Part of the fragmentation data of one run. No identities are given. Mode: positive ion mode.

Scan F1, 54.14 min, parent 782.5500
peak_list:
  184.0438: 15
  264.2479: 4
  390.2848: 5
  393.3030: 4
  420.3340: 7
  421.3387: 10
  422.3477: 5
  590.6357: 6
  599.5482: 5
  602.6088: 100
  603.2783: 5
  604.6345: 11
  620.6141: 43
  641.5806: 26
  723.5321: 28
  764.6245: 5

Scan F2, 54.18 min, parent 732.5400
peak_list:
  184.0376: 66
  340.2723: 4
  392.2867: 9
  393.2886: 16
  394.2676: 11
  591.5938: 100
  714.5746: 6

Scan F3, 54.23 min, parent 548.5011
peak_list:
  264.2144: 6
  419.3509: 5
  461.1220: 3
  475.3972: 100
  530.5215: 24
  531.4174: 28
  539.8707: 4
  548.4955: 13

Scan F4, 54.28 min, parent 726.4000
peak_list:
  333.3507: 11
  334.3475: 24
  340.0106: 20
  340.9968: 5
  351.3695: 36
  352.3542: 100
  362.2771: 3
  363.2844: 11
  364.2672: 35
  365.2581: 12
  366.3197: 6
  390.2798: 4
  585.5492: 8
  666.5937: 7
  667.5272: 7
  683.5627: 8
  707.7527: 3
  708.7994: 28
  709.4238: 67

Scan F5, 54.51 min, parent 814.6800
peak_list:
  184.0156: 100
  184.9570: 12
  629.5544: 13
  795.7162: 7
  796.6897: 18

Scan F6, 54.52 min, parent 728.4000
peak_list:
  333.3936: 10
  334.3392: 23
  335.3445: 3
  337.3457: 5
  339.2491: 10
  340.0672: 5
  340.9993: 4
  342.0228: 18
  342.9848: 5
  351.2987: 25
  352.3334: 83
  353.3875: 25
  354.3516: 15
  364.2762: 6
  390.3406: 51
  392.3347: 27
  669.4293: 7
  685.5630: 3
  711.1767: 100

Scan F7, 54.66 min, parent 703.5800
peak_list:
  184.0352: 100
  339.2633: 7
  340.2665: 7
  364.2516: 32
  365.2429: 28
  685.5790: 24

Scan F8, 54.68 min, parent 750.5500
peak_list:
  184.0059: 97
  185.0052: 28
  186.0132: 9
  359.2746: 7
  361.2473: 18
  364.2213: 100
  365.2298: 6
  387.2518: 43
  390.2270: 69
  392.2584: 30
  609.5082: 12
  626.5946: 29
  707.5563: 5
  732.5176: 32

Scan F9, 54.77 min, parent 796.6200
peak_list:
  183.9962: 100
  184.9538: 4
  523.4476: 4
  613.5519: 4
  616.5907: 4
  655.5469: 93
  656.1575: 5
  736.5665: 5
  737.5416: 84
  753.5013: 15
  779.4539: 6

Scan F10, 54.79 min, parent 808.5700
peak_list:
  183.9975: 31
  363.2433: 6
  420.3158: 3
  421.3134: 4
  446.3254: 24
  616.5969: 3
  625.4995: 5
  628.5922: 60
  630.6268: 6
  646.6390: 27
  667.6004: 100
  668.2170: 4
  749.5350: 24
  790.6352: 6

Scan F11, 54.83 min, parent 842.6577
peak_list:
  184.0282: 100
  505.3300: 3
  657.6028: 19
  783.5715: 7
  787.3313: 14

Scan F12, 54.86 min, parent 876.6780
peak_list:
  183.9964: 75
  577.5253: 29
  603.6030: 10
  691.7281: 11
  735.6373: 100
  859.8363: 7

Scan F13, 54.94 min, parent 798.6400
peak_list:
  184.0419: 100
  185.0306: 6
  459.2448: 7
  460.3480: 8
  613.6699: 10
  657.6267: 62
  664.5369: 4
  738.5995: 10
  739.5703: 44
  740.5866: 6
  755.5508: 17
  756.5756: 5
  763.4875: 6
  780.5928: 6
  781.6367: 4

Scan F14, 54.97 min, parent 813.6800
peak_list:
  184.0291: 100
  184.8190: 4
  628.5473: 20
  795.6871: 26

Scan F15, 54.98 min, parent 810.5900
peak_list:
  184.0123: 67
  625.5575: 14
  627.5566: 12
  629.6261: 8
  630.6479: 10
  647.6247: 4
  648.6476: 5
  669.6177: 14
  750.5967: 52
  751.5778: 100
  752.5500: 4
  792.7032: 5

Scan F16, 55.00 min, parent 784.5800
peak_list:
  184.0140: 100
  184.9485: 4
  392.3023: 8
  393.2800: 10
  394.3047: 4
  420.3174: 4
  421.3047: 5
  422.2960: 3
  599.4973: 5
  600.5411: 3
  601.5227: 6
  603.6207: 4
  604.5933: 7
  622.6204: 3
  643.6146: 33
  724.5189: 18
  725.5217: 41
  766.6442: 21

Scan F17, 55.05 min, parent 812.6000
peak_list:
  183.9883: 34
  207.9174: 3
  627.5115: 100
  628.2343: 5
  671.5845: 5
  725.4893: 4
  752.5428: 8
  753.5248: 19
  756.4692: 4

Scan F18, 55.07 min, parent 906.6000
peak_list:
  184.0802: 9
  283.1640: 7
  312.2324: 8
  318.3337: 8
  400.9474: 7
  429.0967: 10
  537.1819: 8
  540.3965: 6
  553.6567: 9
  561.4688: 7
  577.9489: 6
  605.6921: 38
  607.6393: 11
  624.6340: 10
  633.6473: 10
  646.5367: 48
  650.5726: 8
  664.7949: 11
  770.7227: 100
  774.9527: 7
  775.7366: 39
  782.8013: 7
  789.7287: 48
  808.7008: 8
  817.4506: 7
  819.5255: 19
  821.7043: 12
  824.6481: 7
  845.7562: 7
  846.6576: 16
  847.7233: 10
  850.7145: 7
  864.5912: 7
  871.4224: 6
  888.8837: 12
  889.8186: 26

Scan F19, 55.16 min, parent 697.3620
peak_list:
  305.2494: 21
  311.3891: 4
  323.2990: 100
  339.9547: 22
  573.5973: 9
  599.5024: 7
  623.4686: 9
  641.4628: 45
  678.9447: 7
  679.6981: 81
  680.3859: 68

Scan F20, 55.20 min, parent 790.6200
peak_list:
  184.0517: 100
  185.0171: 13
  186.0428: 3
  605.5736: 39
  649.5554: 8
  747.5421: 3

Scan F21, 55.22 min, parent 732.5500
peak_list:
  184.0463: 100
  392.2882: 6
  393.2815: 11
  394.2825: 6
  591.5599: 36
  714.5899: 4

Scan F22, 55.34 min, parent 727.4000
peak_list:
  334.3347: 5
  339.9674: 6
  341.0643: 4
  342.0427: 9
  351.3347: 59
  352.3254: 31
  353.3210: 41
  363.3026: 4
  364.3304: 24
  365.2701: 19
  366.2664: 4
  586.5978: 5
  668.5480: 27
  671.6189: 7
  684.3350: 4
  708.9918: 5
  710.2166: 100
  711.6092: 5

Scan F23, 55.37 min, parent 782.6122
peak_list:
  183.9876: 39
  363.2585: 18
  390.2661: 3
  391.3066: 34
  392.2707: 100
  393.2616: 5
  420.2968: 78
  421.3080: 5
  599.5253: 16
  602.5857: 15
  620.5790: 6
  627.5577: 4
  641.5878: 34
  723.4889: 88
  724.2757: 4
  764.5917: 24

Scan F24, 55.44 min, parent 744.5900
peak_list:
  183.9966: 96
  339.2466: 5
  353.2806: 4
  364.2203: 4
  378.2450: 9
  392.2614: 16
  406.2896: 25
  420.2977: 7
  504.3347: 6
  603.5157: 100
  604.1823: 4
  726.5613: 10

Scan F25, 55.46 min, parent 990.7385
peak_list:
  240.0160: 11
  311.3317: 16
  363.1510: 24
  461.4861: 16
  536.6405: 14
  569.4396: 16
  570.3996: 12
  578.1110: 15
  580.6697: 13
  583.5872: 15
  627.7061: 12
  635.6080: 39
  644.6237: 12
  648.7190: 61
  649.3804: 14
  663.6226: 13
  666.7483: 40
  689.7153: 35
  705.6514: 16
  719.7387: 20
  838.6193: 30
  854.6672: 41
  878.8539: 11
  889.5675: 19
  896.2429: 11
  899.4201: 11
  900.2472: 15
  908.7673: 19
  911.6657: 14
  916.6792: 30
  945.5417: 26
  955.9548: 19
  972.6384: 100
  973.7060: 75
  982.5916: 21
  985.2526: 20

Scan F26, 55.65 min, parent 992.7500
peak_list:
  316.2077: 17
  353.1851: 12
  416.2479: 17
  459.3680: 8
  490.5234: 14
  579.2333: 7
  607.6854: 7
  609.3992: 9
  617.5992: 15
  628.4523: 7
  635.6749: 16
  648.6709: 14
  651.2062: 10
  663.7806: 23
  668.6683: 26
  691.7036: 11
  692.6321: 8
  694.6829: 11
  712.8425: 9
  723.6286: 10
  796.6962: 7
  802.6607: 7
  813.1659: 17
  830.7382: 22
  838.9742: 8
  856.5428: 71
  857.5630: 15
  863.4312: 13
  903.5323: 7
  907.6697: 17
  946.1005: 80
  964.3791: 9
  965.8155: 6
  974.6118: 37
  975.7010: 100
  984.0421: 11

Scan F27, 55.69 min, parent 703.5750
peak_list:
  184.0296: 100
  339.2667: 5
  340.2797: 6
  364.2438: 23
  365.2389: 22
  685.5782: 21

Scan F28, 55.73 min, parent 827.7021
peak_list:
  183.9978: 100
  184.9699: 7
  627.5576: 4
  628.5287: 42
  685.6343: 3
  686.6356: 34
  769.5593: 3
  809.7088: 22
  827.7030: 3

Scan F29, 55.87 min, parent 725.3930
peak_list:
  333.3078: 24
  339.9907: 21
  351.3364: 100
  361.2561: 11
  362.3457: 12
  364.2524: 38
  365.2536: 34
  601.5469: 3
  666.5920: 15
  669.4918: 8
  682.5394: 3
  707.4695: 21
  708.3493: 53

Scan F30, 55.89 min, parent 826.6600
peak_list:
  184.0117: 83
  627.5490: 100
  641.5825: 5
  684.6384: 6
  685.6186: 87
  725.5112: 3
  767.5619: 6
  808.6987: 3

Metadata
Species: Homo sapiens
Mass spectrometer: LTQ Orbitrap Velos
Study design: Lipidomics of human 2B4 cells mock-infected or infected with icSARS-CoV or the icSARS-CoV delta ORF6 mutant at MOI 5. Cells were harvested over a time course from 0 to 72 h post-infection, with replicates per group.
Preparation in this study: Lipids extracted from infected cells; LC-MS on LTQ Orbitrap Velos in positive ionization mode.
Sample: dose: MOI 5; treatment: icSARS-CoV delta ORF6 mutant infection; material: cells; time: 0 h post-infection; method: lipidomics, positive ionization, LTQ Orbitrap Velos; strain: 2B4
Dataset: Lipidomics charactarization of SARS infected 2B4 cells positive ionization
